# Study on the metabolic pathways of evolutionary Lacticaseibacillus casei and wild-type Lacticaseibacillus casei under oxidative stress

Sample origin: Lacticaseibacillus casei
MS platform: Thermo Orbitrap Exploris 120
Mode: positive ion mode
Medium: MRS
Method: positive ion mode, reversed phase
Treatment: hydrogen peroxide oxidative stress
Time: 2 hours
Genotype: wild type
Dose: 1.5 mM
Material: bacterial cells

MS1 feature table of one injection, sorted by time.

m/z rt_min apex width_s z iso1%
713.3474 3.19 2.6e6 3 - -
310.1398 3.19 2.5e6 2 - -
673.3150 3.19 2.5e6 4 - -
831.3843 3.19 2.4e6 2 1 58
541.9318 3.19 2.1e6 3 - -
282.1343 3.19 2.0e6 4 - -
451.2192 3.20 9.1e6 2 1 24
261.1446 3.20 7.0e6 2 - -
490.7384 3.20 6.2e6 2 2 54
264.1449 3.20 5.9e6 2 2 28
357.1770 3.20 5.1e6 2 - -
293.1134 3.20 4.9e6 2 - -
497.2724 3.20 4.0e6 3 - -
625.7990 3.20 3.3e6 3 2 67
667.3118 3.20 2.2e6 3 2 80
295.1653 3.20 2.2e6 2 - -
393.2241 3.20 2.0e6 2 - -
229.1260 3.20 2.0e6 2 - -
790.0390 3.20 2.0e6 2 - -
453.2033 3.20 1.9e6 2 - -
690.3261 3.20 1.1e7 2 2 78
263.9350 3.20 1.0e7 4 - -
351.2434 3.20 9.5e6 4 3 70
378.2027 3.20 9.1e6 3 1 22
882.4699 3.20 8.5e6 2 1 45
323.1706 3.20 2.4e6 2 - -
526.3615 3.20 2.4e6 4 2 53
295.1292 3.20 2.0e6 1 - -
557.2925 3.20 1.9e6 3 - -
800.3883 3.21 1.2e7 3 3 121
685.3525 3.21 9.9e6 2 1 31
384.5370 3.21 4.6e6 3 - -
424.2016 3.21 4.5e6 2 2 49
518.2608 3.21 4.3e6 2 2 59
576.3035 3.21 3.3e6 2 - -
242.1501 3.21 3.2e6 2 - -
478.2699 3.21 3.1e6 2 2 51
630.3075 3.21 2.9e6 2 - -
324.1556 3.21 2.7e6 3 - -
634.2829 3.21 2.6e6 2 - -
